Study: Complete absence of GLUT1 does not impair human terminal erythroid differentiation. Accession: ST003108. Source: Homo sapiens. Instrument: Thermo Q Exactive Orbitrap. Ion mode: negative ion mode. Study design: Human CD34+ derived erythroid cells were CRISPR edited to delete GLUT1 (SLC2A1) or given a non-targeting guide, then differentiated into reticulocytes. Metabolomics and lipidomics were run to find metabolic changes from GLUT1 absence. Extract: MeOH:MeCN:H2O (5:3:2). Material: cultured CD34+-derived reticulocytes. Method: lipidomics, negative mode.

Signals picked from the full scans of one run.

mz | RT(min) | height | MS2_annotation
664.9840 | 0.30 | 8.9e5 |
516.9511 | 0.30 | 8.9e5 |
598.9545 | 0.30 | 8.6e5 |
380.9349 | 0.30 | 8.4e5 |
640.9394 | 0.30 | 8.2e5 |
597.0521 | 0.30 | 8.1e5 |
649.0099 | 0.30 | 7.7e5 |
515.0489 | 0.30 | 7.2e5 |
574.9098 | 0.30 | 6.7e5 |
396.9270 | 0.30 | 6.6e5 |
434.9480 | 0.30 | 6.6e5 |
364.9611 | 0.30 | 6.1e5 |
656.9131 | 0.30 | 6.0e5 |
746.9841 | 0.30 | 5.9e5 |
738.9165 | 0.30 | 5.9e5 |
680.9576 | 0.30 | 5.9e5 |
314.9058 | 0.30 | 5.9e5 |
624.9654 | 0.30 | 5.5e5 |
679.0555 | 0.30 | 5.5e5 |
462.9563 | 0.30 | 5.3e5 |
302.9081 | 0.30 | 5.1e5 |
396.9087 | 0.30 | 4.9e5 |
478.9303 | 0.30 | 4.6e5 |
492.9071 | 0.30 | 4.6e5 |
544.9596 | 0.30 | 4.6e5 |
655.0113 | 0.30 | 4.4e5 |
761.0587 | 0.30 | 4.2e5 |
762.9582 | 0.30 | 4.2e5 |
722.9425 | 0.30 | 4.2e5 |
410.9037 | 0.30 | 4.0e5 |
324.8899 | 0.30 | 3.9e5 |
462.9382 | 0.30 | 3.9e5 |
642.9387 | 0.30 | 3.8e5 |
820.9177 | 0.30 | 3.4e5 |
658.9124 | 0.30 | 3.2e5 |
614.9284 | 0.30 | 3.2e5 |
696.9313 | 0.30 | 3.0e5 |
494.9040 | 0.30 | 2.9e5 |
576.9079 | 0.30 | 2.9e5 |
716.8706 | 0.30 | 2.6e5 |
672.8874 | 0.30 | 2.6e5 |
754.8903 | 0.30 | 2.5e5 |
590.8844 | 0.30 | 2.4e5 |
613.0262 | 0.30 | 2.3e5 |
724.9420 | 0.30 | 2.3e5 |
259.0735 | 0.30 | 2.3e5 |
412.9007 | 0.30 | 2.3e5 |
592.8820 | 0.30 | 2.2e5 |
740.9157 | 0.30 | 2.2e5 |
584.9790 | 0.30 | 2.0e5 |
730.8464 | 0.30 | 1.8e5 |
345.0158 | 0.34 | 2.0e5 |
313.1197 | 0.36 | 1.9e5 |
235.0755 | 0.40 | 4.9e5 |
242.1758 | 0.41 | 7.1e5 |
267.0657 | 0.41 | 1.8e5 |
144.0443 | 0.43 | 5.5e5 |
583.3602 | 0.44 | 2.7e5 |
165.0399 | 0.47 | 2.4e5 |
221.1178 | 0.48 | 2.8e6 |
329.1429 | 0.55 | 3.3e5 |
162.0550 | 0.58 | 2.3e5 |
309.1709 | 0.63 | 5.6e5 |
143.1065 | 0.70 | 2.1e7 |
144.1099 | 0.70 | 1.9e6 |
225.1104 | 0.70 | 1.6e6 |
241.0845 | 0.70 | 3.5e5 |
255.0791 | 0.75 | 1.8e5 |
309.1708 | 0.80 | 7.6e5 |
192.0658 | 0.87 | 2.7e5 |
339.1811 | 0.95 | 2.9e5 |
180.8586 | 0.95 | 2.5e5 |
217.0864 | 0.98 | 1.1e6 |
293.1758 | 0.99 | 1.7e7 |
221.1541 | 0.99 | 3.6e6 |
236.1050 | 1.00 | 5.4e6 |
220.1462 | 1.00 | 7.0e5 |
375.1787 | 1.00 | 7.0e5 |
391.1528 | 1.00 | 1.9e5 |
136.8904 | 1.01 | 3.1e5 |
134.8934 | 1.02 | 8.5e5 |
239.0868 | 1.04 | 3.4e5 |
306.0764 | 1.05 | 4.2e5 |
215.0322 | 1.06 | 2.7e5 |
153.8675 | 1.06 | 1.9e5 |
195.1383 | 1.09 | 2.4e5 |
239.1286 | 1.09 | 2.0e5 |
318.9798 | 1.14 | 3.6e5 |
407.2802 | 1.15 | 7.9e5 |
673.1868 | 1.18 | 1.4e6 |
157.1223 | 1.19 | 3.9e6 |
263.1653 | 1.22 | 2.4e5 |
293.1760 | 1.30 | 3.2e5 | C17H25O4-
249.1494 | 1.31 | 5.7e5 | C15H21O3-
223.1335 | 1.32 | 3.5e6 | C13H19O3-
195.1384 | 1.32 | 2.7e5 |
311.1866 | 1.36 | 1.8e5 |
247.1702 | 1.38 | 1.9e5 |
259.1371 | 1.38 | 2.5e5 |
223.0279 | 1.42 | 5.3e6 |
